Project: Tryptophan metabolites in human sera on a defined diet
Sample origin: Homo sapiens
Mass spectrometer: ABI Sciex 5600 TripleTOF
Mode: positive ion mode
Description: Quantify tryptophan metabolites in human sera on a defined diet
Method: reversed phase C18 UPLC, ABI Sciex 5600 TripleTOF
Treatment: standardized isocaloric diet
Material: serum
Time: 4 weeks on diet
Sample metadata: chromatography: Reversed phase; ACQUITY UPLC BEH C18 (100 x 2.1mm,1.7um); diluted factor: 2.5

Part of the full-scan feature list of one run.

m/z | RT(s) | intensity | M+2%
117.080 | 925 | 3.4e2 | -
384.375 | 925 | 2.5e2 | -
393.264 | 925 | 2.1e2 | -
355.302 | 925 | 1.4e2 | -
111.126 | 927 | 5.0e2 | -
485.384 | 927 | 2.5e2 | -
221.178 | 927 | 2.4e2 | -
391.405 | 929 | 2.4e2 | -
187.078 | 929 | 1.7e2 | -
433.384 | 932 | 7.0e2 | -
469.386 | 932 | 3.5e2 | -
373.319 | 932 | 3.4e2 | -
380.295 | 932 | 3.0e2 | -
383.338 | 932 | 2.8e2 | -
136.125 | 932 | 2.6e2 | -
402.312 | 932 | 2.1e2 | -
371.146 | 932 | 1.6e2 | -
188.074 | 932 | 1.5e2 | -
277.250 | 934 | 8.8e2 | -
124.975 | 934 | 8.3e2 | -
335.166 | 934 | 8.1e2 | -
163.164 | 934 | 7.9e2 | -
108.091 | 934 | 7.7e2 | -
124.098 | 934 | 6.9e2 | -
429.425 | 934 | 6.7e2 | -
381.344 | 934 | 6.6e2 | -
448.405 | 934 | 6.3e2 | -
150.143 | 934 | 6.3e2 | -
490.420 | 934 | 6.3e2 | -
363.355 | 934 | 6.2e2 | -
459.308 | 934 | 5.8e2 | -
98.969 | 934 | 5.5e2 | -
301.181 | 934 | 4.7e2 | -
173.096 | 934 | 4.6e2 | -
403.405 | 934 | 4.6e2 | -
167.087 | 934 | 4.2e2 | -
167.050 | 934 | 4.2e2 | -
420.368 | 934 | 4.1e2 | -
470.389 | 934 | 4.1e2 | -
282.284 | 934 | 3.6e2 | -
340.226 | 934 | 3.5e2 | -
369.233 | 934 | 3.4e2 | -
427.357 | 934 | 3.3e2 | -
425.416 | 934 | 3.3e2 | -
403.364 | 934 | 3.2e2 | -
479.394 | 934 | 3.2e2 | -
251.155 | 934 | 3.2e2 | -
391.399 | 934 | 3.2e2 | -
477.376 | 934 | 2.9e2 | -
295.186 | 934 | 2.8e2 | -
291.265 | 934 | 2.8e2 | -
136.074 | 934 | 2.7e2 | -
126.972 | 934 | 2.6e2 | -
477.414 | 934 | 2.4e2 | -
97.109 | 934 | 2.0e2 | -
215.150 | 934 | 2.0e2 | -
298.282 | 934 | 1.9e2 | -
125.143 | 934 | 1.8e2 | -
253.244 | 934 | 1.8e2 | -
107.095 | 934 | 1.4e2 | -
273.199 | 934 | 1.3e2 | -
97.072 | 934 | 1.3e2 | -
468.448 | 936 | 6.7e2 | -
379.329 | 936 | 3.6e2 | -
361.318 | 936 | 3.0e2 | -
336.217 | 936 | 3.0e2 | -
395.374 | 936 | 1.8e2 | -
327.239 | 936 | 1.6e2 | -
337.317 | 936 | 1.4e2 | -
447.362 | 936 | 1.1e2 | -
489.417 | 938 | 8.9e2 | -
441.352 | 938 | 7.5e2 | -
451.422 | 938 | 5.9e2 | -
407.387 | 938 | 5.1e2 | -
113.142 | 938 | 4.8e2 | -
191.199 | 938 | 4.7e2 | -
424.415 | 938 | 4.4e2 | -
139.125 | 938 | 4.1e2 | -
393.259 | 938 | 3.1e2 | -
151.163 | 938 | 3.0e2 | -
115.086 | 938 | 2.8e2 | -
205.217 | 938 | 2.7e2 | -
367.261 | 938 | 2.6e2 | -
459.361 | 938 | 2.6e2 | -
358.351 | 938 | 2.3e2 | -
443.390 | 938 | 2.3e2 | -
137.145 | 938 | 2.2e2 | -
121.112 | 938 | 2.2e2 | -
95.093 | 938 | 1.8e2 | -
431.334 | 938 | 1.5e2 | -
363.303 | 938 | 1.4e2 | -
323.186 | 938 | 1.3e2 | -
219.234 | 938 | 1.2e2 | -
455.372 | 938 | 1.2e2 | -
157.138 | 941 | 8.4e2 | -
339.225 | 941 | 7.7e2 | -
209.213 | 941 | 7.0e2 | -
195.195 | 941 | 6.8e2 | -
463.398 | 941 | 6.7e2 | -
241.244 | 941 | 6.7e2 | -
